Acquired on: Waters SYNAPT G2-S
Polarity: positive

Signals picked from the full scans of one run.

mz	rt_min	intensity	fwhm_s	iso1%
131.929	8.64	3.1e2	4	-
396.541	8.65	4.0e2	1	-
821.026	8.65	2.1e2	3	-
136.060	8.66	3.1e2	3	-
214.915	8.66	2.1e2	1	-
97.968	8.66	4.0e2	2	-
437.971	8.67	2.3e2	1	-
396.538	8.67	2.8e2	2	-
102.012	8.67	2.3e2	1	-
428.033	8.69	2.5e2	2	-
136.060	8.70	2.4e2	1	-
141.957	8.71	2.6e2	1	-
821.027	8.71	2.2e2	4	32
133.926	8.71	2.2e2	3	-
113.963	8.71	4.8e2	4	-
412.014	8.71	2.1e2	3	-
98.961	8.72	2.5e2	2	-
396.539	8.76	4.5e2	1	-
115.957	8.77	3.4e2	2	-
141.956	8.77	2.7e2	1	-
821.017	8.78	2.4e2	1	-
235.166	8.79	2.5e2	1	-
411.515	8.80	2.7e2	1	-
410.019	8.81	2.6e2	1	-
279.089	8.82	3.5e2	1	-
437.470	8.82	3.7e2	1	27
412.014	8.83	2.6e2	1	-
125.985	8.83	3.3e2	1	-
136.061	8.83	2.7e2	1	-
113.963	8.86	4.6e2	3	-
396.541	8.86	4.2e2	2	-
102.012	8.87	2.4e2	1	-
821.022	8.87	2.4e2	1	-
214.916	8.87	2.6e2	1	-
97.968	8.87	3.5e2	3	-
412.015	8.87	3.0e2	2	-
411.518	8.87	2.2e2	2	-
428.033	8.89	2.3e2	1	-
279.090	8.90	4.1e2	4	-
141.957	8.90	2.2e2	2	-
279.093	8.91	2.7e2	1	-
437.472	8.93	3.9e2	3	-
396.538	8.93	4.1e2	1	31
410.020	8.93	3.1e2	3	-
136.061	8.93	2.3e2	1	-
98.961	8.97	2.8e2	2	-
411.521	8.97	2.7e2	3	-
125.985	8.97	2.5e2	8	-
131.929	8.97	2.9e2	1	-
133.929	8.99	2.8e2	1	-
141.957	9.03	2.7e2	1	-
171.147	9.03	2.4e2	3	-
126.970	9.04	2.4e2	2	-
411.517	9.05	3.6e2	3	57
98.961	9.05	2.5e2	2	-
410.020	9.06	2.9e2	1	-
115.956	9.06	2.5e2	3	-
821.028	9.07	2.6e2	1	-
412.015	9.07	2.4e2	3	-
104.008	9.07	3.4e2	2	-
171.148	9.07	2.1e2	2	-
410.022	9.08	2.5e2	2	-
437.471	9.08	3.2e2	1	-
136.061	9.09	2.7e2	1	-
125.986	9.10	3.2e2	3	-
445.575	9.10	2.5e2	2	-
133.927	9.11	3.1e2	1	-
116.975	9.11	2.2e2	1	-
279.090	9.12	3.0e2	6	-
102.012	9.13	2.9e2	1	-
97.968	9.13	4.1e2	2	-
411.516	9.14	3.7e2	3	-
410.021	9.14	2.5e2	2	-
131.928	9.15	3.6e2	1	-
136.061	9.15	3.0e2	3	-
445.027	9.15	2.8e2	3	-
98.962	9.15	2.5e2	2	-
437.471	9.16	3.8e2	3	-
171.148	9.16	3.2e2	5	-
214.915	9.16	2.2e2	4	-
428.032	9.19	2.1e2	3	-
402.010	9.20	2.4e2	1	-
131.928	9.24	2.7e2	1	-
410.021	9.24	2.7e2	1	-
821.019	9.24	2.5e2	1	-
437.470	9.24	2.2e2	3	-
412.013	9.27	2.2e2	1	-
396.535	9.27	2.1e2	1	-
279.090	9.27	4.2e2	5	-
115.957	9.28	2.5e2	4	-
411.518	9.29	2.9e2	1	63
125.986	9.30	3.2e2	1	-
133.930	9.31	2.4e2	1	-
410.022	9.32	3.0e2	1	-
136.060	9.32	2.1e2	1	-
821.023	9.32	2.7e2	1	-
115.958	9.33	3.1e2	2	-
411.516	9.33	2.5e2	1	-
141.957	9.36	2.2e2	4	-
437.473	9.36	3.1e2	1	-
412.016	9.36	2.9e2	1	-
104.008	9.36	2.8e2	1	-
113.963	9.37	4.7e2	4	-
97.968	9.40	4.3e2	4	-
821.018	9.41	3.3e2	1	-
437.471	9.42	3.2e2	2	21
131.929	9.42	3.2e2	5	-
411.519	9.42	2.7e2	2	-
279.091	9.43	4.8e2	1	21
126.970	9.43	2.1e2	3	-
410.020	9.47	2.5e2	5	-
411.515	9.47	3.1e2	2	73
396.540	9.48	3.6e2	1	-
437.470	9.48	2.4e2	3	-
821.024	9.49	2.5e2	1	-
115.957	9.50	3.5e2	2	-
396.543	9.51	2.8e2	1	-
437.474	9.54	3.4e2	1	-
396.539	9.54	3.4e2	1	-
125.985	9.59	2.7e2	7	-
437.473	9.63	3.1e2	2	-
97.968	9.64	2.6e2	4	-
279.090	9.64	4.9e2	1	-
104.007	9.65	2.3e2	4	-
411.515	9.65	3.2e2	3	-
410.020	9.65	3.0e2	1	-
115.957	9.66	2.7e2	5	-
437.470	9.69	4.2e2	1	29
98.960	9.69	2.2e2	1	-
214.915	9.69	2.2e2	3	-
396.538	9.70	2.8e2	4	-
411.022	9.70	2.5e2	2	-
104.007	9.73	2.4e2	2	-
411.517	9.73	3.8e2	1	45
396.540	9.74	3.3e2	1	-
131.929	9.75	3.1e2	2	-
437.476	9.76	2.5e2	2	-
141.957	9.76	2.3e2	2	-
821.027	9.76	2.2e2	1	-
437.470	9.76	2.9e2	3	-
136.061	9.77	2.8e2	1	-
171.148	9.77	2.5e2	5	-
821.017	9.78	2.2e2	1	-
131.928	9.84	3.9e2	4	-
104.009	9.84	2.3e2	3	-
411.517	9.86	2.3e2	2	-
170.093	9.87	2.1e2	2	-
412.014	9.88	3.1e2	1	-
396.539	9.88	3.3e2	1	40
821.023	9.88	2.5e2	1	-
410.019	9.90	2.3e2	6	-
396.541	9.91	3.4e2	1	-
104.008	9.91	2.5e2	3	-
125.985	9.92	2.5e2	2	-
136.061	9.92	2.5e2	2	-
437.471	9.93	3.0e2	5	-
821.025	9.93	2.5e2	1	21
171.148	9.94	2.3e2	1	-
115.956	9.94	2.8e2	1	-
97.968	9.95	4.5e2	1	-
437.468	9.97	2.6e2	2	-
412.015	9.97	2.4e2	2	-
279.091	9.97	4.7e2	4	-
438.470	9.99	2.1e2	2	-
446.284	10.00	4.6e2	1	-
428.030	10.06	3.4e2	6	-
464.294	10.06	2.6e2	5	-
402.013	10.07	2.4e2	1	-
136.060	10.07	2.8e2	4	-
821.025	10.07	2.5e2	1	-
214.915	10.08	2.3e2	1	-
126.969	10.08	2.3e2	2	-
411.517	10.08	3.8e2	5	-
279.088	10.09	2.5e2	1	-
437.471	10.09	5.1e2	1	-
141.957	10.09	2.8e2	2	-
410.019	10.09	3.8e2	1	-
115.957	10.10	2.5e2	3	-
171.147	10.10	2.3e2	1	-
139.987	10.12	2.2e2	3	-
821.025	10.14	2.9e2	2	-
125.985	10.14	2.5e2	2	-
410.023	10.15	2.7e2	3	-
97.968	10.16	4.1e2	1	-
137.986	10.16	4.5e2	4	-
445.575	10.17	2.3e2	4	-
411.520	10.19	2.9e2	1	-
396.539	10.20	4.2e2	2	-
412.012	10.20	2.6e2	4	-
136.061	10.20	3.2e2	1	-
98.961	10.20	2.7e2	3	-
410.020	10.21	3.4e2	4	-
428.033	10.21	3.1e2	2	-
104.008	10.21	2.8e2	4	-
125.985	10.21	3.0e2	5	-
394.001	10.22	2.3e2	5	-
214.916	10.22	2.2e2	3	-
131.928	10.22	3.2e2	5	-
139.987	10.22	2.2e2	5	-
821.021	10.23	2.4e2	4	-
